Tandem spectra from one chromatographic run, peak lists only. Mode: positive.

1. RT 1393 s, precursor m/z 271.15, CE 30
peak_mz;RelativeIntensity
225.52;100
193.54;52
180.67;50
179.59;54
155.57;51
150.86;53
143.09;51
141.43;50
128.88;49
74.80;50
71.11;53
68.23;50
68.23;53
68.21;49
65.55;51
65.47;52
63.50;51
62.96;50

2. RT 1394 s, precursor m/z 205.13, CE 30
peak_mz;RelativeIntensity
202.43;100
194.06;83
162.26;94
112.80;85
102.93;76
97.62;88
97.56;82
95.12;81
77.33;90
71.02;94
68.15;88
68.10;80
65.47;81
65.44;90
65.41;75
60.33;76
58.68;87
51.82;82

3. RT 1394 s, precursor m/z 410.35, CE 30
peak_mz;RelativeIntensity
390.14;21
355.57;21
221.80;100
181.38;17
131.46;21
107.80;17
99.88;18
94.12;17
74.23;18
73.07;16
68.15;15
65.51;21
62.92;21
57.80;19

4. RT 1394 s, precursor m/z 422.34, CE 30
peak_mz;RelativeIntensity
301.49;58
297.01;35
245.97;33
243.80;43
225.32;100
193.01;32
172.13;34
169.37;37
146.71;32
124.86;31
104.16;43
88.53;30
81.74;43
80.78;30
79.38;36
77.29;34
73.98;35
65.44;37

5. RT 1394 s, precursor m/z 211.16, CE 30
peak_mz;RelativeIntensity
183.01;71
159.46;76
158.67;76
155.73;80
139.55;82
125.01;72
116.90;69
98.71;85
90.63;72
84.46;91
83.98;84
78.74;79
77.13;82
74.05;73
70.97;89
65.39;82
62.78;100
51.40;74

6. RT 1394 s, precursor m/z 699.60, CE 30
peak_mz;RelativeIntensity
530.02;36
463.60;35
301.49;100
120.58;27
116.77;29
91.26;28
67.55;31
66.91;27
66.02;27
65.94;30
56.57;26
56.55;27
56.51;29

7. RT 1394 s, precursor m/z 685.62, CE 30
peak_mz;RelativeIntensity
408.79;39
301.48;100
296.70;34
236.23;42
235.18;39
217.08;34
196.51;35
183.67;34
105.34;38
92.72;33
77.60;39
74.20;40
68.37;37
68.35;33
68.29;40
68.26;33
62.65;37
51.18;34

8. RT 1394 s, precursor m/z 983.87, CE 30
peak_mz;RelativeIntensity
819.56;45
419.26;40
301.49;100
301.48;65
195.02;38
126.34;34
126.27;40
98.19;35
80.80;37
80.75;43
71.10;34

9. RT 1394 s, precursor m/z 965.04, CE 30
peak_mz;RelativeIntensity
931.87;22
328.75;20
301.49;43
251.76;19
221.08;42
221.07;100
189.20;20
185.50;20
158.78;21
151.11;20
122.81;22
81.02;25
73.77;20
68.36;21
68.28;19
68.27;21
68.24;23
68.22;20

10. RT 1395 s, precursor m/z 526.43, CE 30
peak_mz;RelativeIntensity
301.50;21
301.48;17
246.40;15
232.30;15
221.07;100
221.06;35
175.04;15
164.51;16
85.45;16
85.20;15
78.04;15
75.61;15
68.92;17
68.90;17
68.85;16
64.03;15
61.21;16
51.43;16

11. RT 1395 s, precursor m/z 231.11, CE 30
peak_mz;RelativeIntensity
222.66;100
207.73;32
159.48;37
155.42;36
143.42;33
107.77;37
107.77;35
84.68;35
81.35;37
78.28;33
71.17;39
71.08;41
71.05;37
68.33;32
68.27;32
65.07;36
62.95;47
62.93;35

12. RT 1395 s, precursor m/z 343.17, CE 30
peak_mz;RelativeIntensity
301.48;58
223.26;89
223.25;100
210.44;53
201.78;56
165.86;48
152.31;50
111.66;45
104.64;46
78.90;44
73.04;48
65.39;49
63.00;60
57.76;46
56.36;48

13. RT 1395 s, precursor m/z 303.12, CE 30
peak_mz;RelativeIntensity
301.49;46
222.58;100
210.61;28
128.65;23
113.92;26
107.04;23
77.44;26
71.08;24
68.28;23
68.17;22
68.10;27
65.52;25
62.97;24
62.90;31
58.24;22
56.10;25
54.12;23
54.10;22

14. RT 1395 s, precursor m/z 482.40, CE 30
peak_mz;RelativeIntensity
329.42;22
315.05;23
301.50;26
301.48;25
223.23;21
221.34;46
221.32;100
184.28;21
131.21;20
98.20;22
86.52;20
81.30;23
79.70;20
78.05;23
71.78;21
68.85;22
68.79;21
50.01;24

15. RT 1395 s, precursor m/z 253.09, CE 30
peak_mz;RelativeIntensity
252.88;88
212.81;88
151.80;84
135.00;81
103.02;81
102.10;85
99.80;82
86.24;90
84.67;83
77.48;80
77.38;81
74.21;81
74.10;91
71.03;88
69.90;80
63.03;88
54.78;79
50.78;100

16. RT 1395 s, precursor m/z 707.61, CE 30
peak_mz;RelativeIntensity
705.29;28
501.79;26
301.49;37
261.82;25
259.98;25
222.06;100
182.13;25
160.97;30
121.41;24
117.33;25
92.55;30
71.12;30
68.31;27
68.29;27
68.21;24
65.51;24
65.47;25
59.43;24

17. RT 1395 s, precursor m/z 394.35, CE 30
peak_mz;RelativeIntensity
295.77;44
225.39;100
225.10;49
122.65;45
121.20;43
121.17;42
113.37;54
113.37;47
93.05;52
89.15;43
88.46;44
82.13;47
68.17;49
68.15;47
65.47;44
65.46;48
63.18;45
59.75;46

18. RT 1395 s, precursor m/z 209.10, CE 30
peak_mz;RelativeIntensity
200.22;73
174.88;71
171.48;66
165.13;68
148.28;77
125.83;76
113.27;75
97.34;75
88.20;91
80.78;67
77.43;100
72.17;74
70.96;83
68.13;89
67.39;68
65.43;79
51.04;70
50.01;74

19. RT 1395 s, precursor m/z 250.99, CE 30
peak_mz;RelativeIntensity
224.25;100
214.63;31
203.77;40
173.45;29
163.22;31
142.26;31
128.61;29
103.10;35
82.41;35
80.13;29
76.36;31
68.88;33
68.57;30
66.09;33
65.93;38
65.91;31
63.35;31
62.06;32

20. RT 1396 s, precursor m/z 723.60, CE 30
peak_mz;RelativeIntensity
684.85;50
418.54;53
223.22;100
223.21;76
216.91;48
141.76;46
138.45;47
96.72;47
87.66;50
80.96;47
77.48;46
77.36;45
74.22;48
74.21;52
68.33;84
68.23;56
65.63;46
65.57;47

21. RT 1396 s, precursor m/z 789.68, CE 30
peak_mz;RelativeIntensity
731.21;72
622.56;70
591.40;69
546.78;73
527.64;67
408.79;70
311.44;69
301.48;100
256.13;73
195.58;69
65.59;89
65.52;66
63.05;65
63.04;77
63.03;71
63.00;92
61.61;65
61.61;66

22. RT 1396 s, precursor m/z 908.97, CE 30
peak_mz;RelativeIntensity
896.02;27
749.18;35
586.45;30
470.34;28
424.78;27
396.94;30
301.49;100
271.15;31
167.92;33
149.00;27
125.56;28
125.18;29
81.13;28
74.74;28
71.65;30
68.79;27
63.53;37
63.46;27

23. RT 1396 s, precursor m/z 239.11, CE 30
peak_mz;RelativeIntensity
222.00;72
133.32;75
119.78;81
102.47;100
97.59;92
96.84;68
87.70;87
77.48;77
75.13;78
70.75;74
55.78;82

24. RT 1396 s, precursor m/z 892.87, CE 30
peak_mz;RelativeIntensity
828.95;39
559.89;41
442.85;45
363.42;40
293.82;37
241.88;41
225.63;45
225.61;100
225.50;39
220.19;39
197.37;43
99.66;40
75.53;35
68.21;39
66.91;38
63.10;39
63.09;39

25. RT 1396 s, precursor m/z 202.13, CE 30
peak_mz;RelativeIntensity
172.82;76
118.45;100
91.62;89
89.53;77
81.07;77
80.13;76
79.91;72
78.91;77
74.31;100
71.12;73
68.39;84
68.37;74
68.37;82
67.81;73
65.63;87
63.09;94
61.70;84
61.57;79

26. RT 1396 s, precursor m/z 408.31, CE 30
peak_mz;RelativeIntensity
351.72;85
341.60;70
224.55;88
224.54;100
211.23;63
167.21;59
164.07;75
116.90;59
105.87;58
101.09;62
93.42;60
88.92;72
85.39;69
68.12;62
68.09;75
65.46;61
65.41;62
52.38;57

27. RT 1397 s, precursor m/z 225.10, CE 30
peak_mz;RelativeIntensity
204.91;93
188.00;87
187.99;77
181.72;93
172.15;77
170.55;82
152.80;76
143.07;75
141.37;73
82.65;87
79.63;91
75.74;86
71.09;100
65.46;78
62.97;81
55.19;78

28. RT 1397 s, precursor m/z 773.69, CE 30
peak_mz;RelativeIntensity
744.10;41
521.72;45
475.58;49
444.81;42
408.91;52
390.20;46
344.55;47
304.03;43
301.49;51
270.64;46
224.80;100
146.30;43
146.20;41
84.53;53
71.11;54
65.50;42
65.46;43
63.98;43

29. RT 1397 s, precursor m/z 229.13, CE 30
peak_mz;RelativeIntensity
223.56;100
170.34;28
170.13;23
169.58;22
125.10;23
118.94;21
105.94;21
83.22;24
77.37;22
71.04;24
71.03;22
68.18;24
68.11;31
68.10;22
65.42;24
62.42;21
60.54;23
59.97;22

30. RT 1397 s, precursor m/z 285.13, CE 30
peak_mz;RelativeIntensity
271.94;44
223.56;100
223.54;70
200.17;43
135.32;46
114.42;44
96.36;43
95.38;44
81.74;41
78.02;46
68.81;47
66.11;47
66.03;45
65.92;46
63.54;49
60.05;42
58.76;42
55.56;41

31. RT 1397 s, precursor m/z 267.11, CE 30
peak_mz;RelativeIntensity
258.34;39
236.85;36
235.98;37
225.58;100
125.42;36
107.50;37
105.03;34
99.93;37
89.73;34
80.91;50
80.38;36
77.41;40
68.23;37
68.22;44
65.56;49

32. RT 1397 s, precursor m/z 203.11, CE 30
peak_mz;RelativeIntensity
166.48;86
141.04;74
126.42;71
94.07;68
84.57;72
80.92;100
80.79;82
77.55;73
76.16;80
69.90;84
68.15;82
65.54;73
64.55;66
62.91;72
56.77;66
55.29;68
53.62;65
51.47;65

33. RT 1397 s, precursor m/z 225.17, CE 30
peak_mz;RelativeIntensity
225.32;100
153.91;48
143.86;54
120.98;54
101.72;50
84.29;59
77.27;53
77.15;57
68.00;61
65.47;45
65.42;43
65.42;40
65.40;62
62.88;63
58.17;54

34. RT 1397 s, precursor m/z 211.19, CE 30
peak_mz;RelativeIntensity
180.57;78
155.28;93
154.64;79
141.21;80
127.24;81
78.03;85
68.61;89
65.93;83
65.91;100
65.43;79
63.37;83
55.72;91

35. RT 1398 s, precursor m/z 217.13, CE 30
peak_mz;RelativeIntensity
198.05;79
191.96;87
145.97;92
103.86;79
99.32;67
94.00;72
74.03;87
71.00;96
68.23;76
68.16;100
65.48;74
65.00;69
64.74;86
56.13;74
55.99;76
51.22;94

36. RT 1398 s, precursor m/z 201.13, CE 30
peak_mz;RelativeIntensity
179.49;91
179.43;97
88.58;95
84.54;89
72.61;91
71.14;80
68.25;100
68.21;95
68.19;77
65.57;84
65.55;96
60.61;85

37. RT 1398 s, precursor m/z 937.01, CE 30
peak_mz;RelativeIntensity
902.67;43
756.54;37
723.60;37
644.82;35
614.04;37
452.29;35
410.55;36
386.09;35
301.48;100
295.87;35
261.01;35
188.63;38
169.84;44
133.27;36
84.96;36
77.83;36
74.66;43
67.42;36

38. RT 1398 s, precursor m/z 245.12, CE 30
peak_mz;RelativeIntensity
226.38;50
222.96;100
183.63;54
145.60;58
120.00;51
113.73;57
102.11;66
75.44;52
74.11;55
71.33;54
68.96;56
68.22;66
65.56;55
63.05;50
62.97;57
62.93;57
62.75;53
60.60;62

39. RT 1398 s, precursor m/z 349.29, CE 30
peak_mz;RelativeIntensity
340.82;68
225.41;100
137.39;66
100.80;67
97.70;69
85.74;58
80.62;63
71.02;59
68.06;69
65.77;67
65.41;61
65.37;66
62.93;61
59.89;59
57.15;56
55.50;63
54.85;61

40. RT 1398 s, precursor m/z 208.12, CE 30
peak_mz;RelativeIntensity
147.35;75
141.98;71
115.27;79
93.48;100
90.60;76
77.13;72
65.32;71
62.79;86
62.75;77
60.42;88
59.39;76

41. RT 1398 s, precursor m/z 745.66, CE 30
peak_mz;RelativeIntensity
691.12;40
602.24;50
519.60;35
509.88;37
440.89;35
344.33;37
301.49;100
264.93;37
263.62;39
261.74;34
115.26;38
82.62;41
81.50;36
71.58;36
68.76;34
66.03;38
60.83;35
56.53;36

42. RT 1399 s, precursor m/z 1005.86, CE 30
peak_mz;RelativeIntensity
841.39;34
748.55;36
655.85;37
597.89;32
503.54;40
492.35;34
406.41;32
345.12;30
276.80;35
224.21;100
165.31;31
147.68;32
102.55;30
80.94;30
77.48;29
74.27;29
73.90;29
70.88;29

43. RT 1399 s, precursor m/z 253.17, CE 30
peak_mz;RelativeIntensity
242.93;100
217.27;86
166.88;93
150.74;90
114.26;97
110.96;89
105.51;85
102.19;79
68.10;96
61.45;86
60.13;95
58.32;79
56.44;74
51.93;79
51.72;81
51.53;77

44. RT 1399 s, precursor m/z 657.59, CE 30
peak_mz;RelativeIntensity
556.62;62
469.92;60
252.06;76
232.05;57
224.97;100
204.32;59
169.83;72
135.18;52
119.77;56
77.42;55
65.46;57
65.05;51
62.99;52
60.39;57
57.78;53

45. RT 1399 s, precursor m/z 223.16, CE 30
peak_mz;RelativeIntensity
88.90;81
71.42;85
70.59;89
68.75;85
68.27;90
66.15;79
63.62;78
63.58;100
61.17;83
59.32;79

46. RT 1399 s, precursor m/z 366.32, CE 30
peak_mz;RelativeIntensity
328.76;38
247.73;37
223.83;100
145.68;38
124.92;41
84.99;40
78.47;35
78.37;33
77.44;40
77.33;40
74.05;34
68.22;38
65.48;36
65.44;41
60.69;51
60.16;35
54.43;34
52.88;34

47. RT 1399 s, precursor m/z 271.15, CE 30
peak_mz;RelativeIntensity
227.81;26
222.72;100
183.10;25
139.16;25
102.10;35
95.39;23
91.60;24
77.06;23
68.18;25
68.16;28
65.52;25
65.38;31
63.50;22
62.93;27
61.12;24
55.05;20
53.29;21
53.08;23

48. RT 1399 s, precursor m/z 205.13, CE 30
peak_mz;RelativeIntensity
192.15;93
186.78;87
181.94;75
162.00;84
120.26;79
116.60;87
111.18;80
105.99;81
77.13;100
73.20;95
68.14;90
65.43;93
65.41;78

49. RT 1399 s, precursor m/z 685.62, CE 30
peak_mz;RelativeIntensity
384.97;33
352.14;30
301.49;68
221.92;100
221.90;75
201.54;30
151.21;32
141.48;33
139.50;31
102.43;35
97.42;32
74.09;34
68.25;32
68.24;37
65.00;29

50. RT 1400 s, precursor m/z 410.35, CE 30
peak_mz;RelativeIntensity
407.43;33
384.91;32
372.47;35
301.49;56
221.81;50
221.79;100
130.23;33
104.31;34
104.02;33
92.93;32
91.07;35
84.64;33
77.48;33
71.11;33
65.60;32
65.44;31
65.26;34
63.02;32

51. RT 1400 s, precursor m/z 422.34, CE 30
peak_mz;RelativeIntensity
408.88;86
304.71;60
303.19;66
236.57;63
225.33;97
184.20;63
137.29;58
120.19;58
77.34;77
77.32;61
74.09;61
74.08;58
71.05;71
71.01;74
68.14;100
63.44;63
55.00;59
50.85;60

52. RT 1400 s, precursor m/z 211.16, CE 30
peak_mz;RelativeIntensity
182.02;87
92.81;88
86.66;77
84.57;77
80.69;83
77.28;97
77.25;95
77.25;85
76.06;93
74.11;100
73.76;76
71.06;96
68.19;79
68.06;82
62.84;79
56.68;82
56.18;78
54.90;77

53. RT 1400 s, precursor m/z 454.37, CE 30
peak_mz;RelativeIntensity
302.00;24
301.49;44
250.97;25
221.53;100
221.52;36
201.76;21
139.62;22
98.31;20
96.20;20
87.17;22
78.50;19
68.70;23
63.58;19
63.57;21
63.55;22
63.53;22
62.81;19
50.85;20

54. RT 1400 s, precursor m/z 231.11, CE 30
peak_mz;RelativeIntensity
212.56;93
201.96;90
194.77;85
166.44;90
132.45;79
102.99;84
102.10;79
96.68;79
77.38;81
74.17;84
73.77;98
71.42;77
71.06;85
65.66;100
65.62;84
63.00;85
61.36;84
56.39;78

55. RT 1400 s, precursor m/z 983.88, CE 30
peak_mz;RelativeIntensity
897.66;37
711.50;39
617.88;41
480.73;35
479.12;39
430.71;40
399.87;34
379.27;35
363.47;38
323.77;34
301.49;100
281.42;33
262.93;37
206.24;33
191.37;36
92.76;35
68.15;38
68.10;34

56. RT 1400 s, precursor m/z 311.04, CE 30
peak_mz;RelativeIntensity
301.48;100
197.45;34
170.95;27
154.97;29
118.97;26
102.76;28
96.32;25
62.89;32
57.20;27
53.20;25
51.76;24
50.45;23

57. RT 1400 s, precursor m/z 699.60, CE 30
peak_mz;RelativeIntensity
591.38;38
567.08;39
485.58;40
400.44;43
331.52;43
301.48;100
189.34;40
163.62;38
161.16;34
153.46;40
124.64;36
111.33;34
75.71;36
69.56;33
69.40;39
60.00;34
58.76;44
56.56;36

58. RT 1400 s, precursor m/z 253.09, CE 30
peak_mz;RelativeIntensity
222.66;100
161.31;23
161.18;20
156.40;21
140.30;29
121.80;20
118.81;20
112.60;27
93.65;21
86.19;20
73.64;20
70.60;26
67.75;23
67.73;23
65.03;20
65.02;27
62.55;22
56.20;20

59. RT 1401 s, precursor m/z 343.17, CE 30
peak_mz;RelativeIntensity
301.49;44
251.97;21
246.21;18
239.82;19
221.34;100
178.92;19
153.44;17
126.69;19
115.35;17
78.41;16
70.58;18
67.79;20
67.79;22
65.01;21
64.98;16
63.11;16
53.45;16

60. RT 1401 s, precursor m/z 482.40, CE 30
peak_mz;RelativeIntensity
317.50;25
289.08;26
265.16;24
223.25;100
207.51;30
160.29;27
125.93;24
124.05;25
104.94;27
92.16;29
84.01;35
76.88;28
68.20;29
67.69;28
67.65;28
65.05;29
65.01;24
63.34;28

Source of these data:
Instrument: Thermo Q Exactive HF-X Orbitrap
Sample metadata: method: reversed phase C30, polarity switching; run type: pooled QC; sample source: Plasma VLDL Fraction; material: Blood (plasma); sec fraction: QC Pool
Project: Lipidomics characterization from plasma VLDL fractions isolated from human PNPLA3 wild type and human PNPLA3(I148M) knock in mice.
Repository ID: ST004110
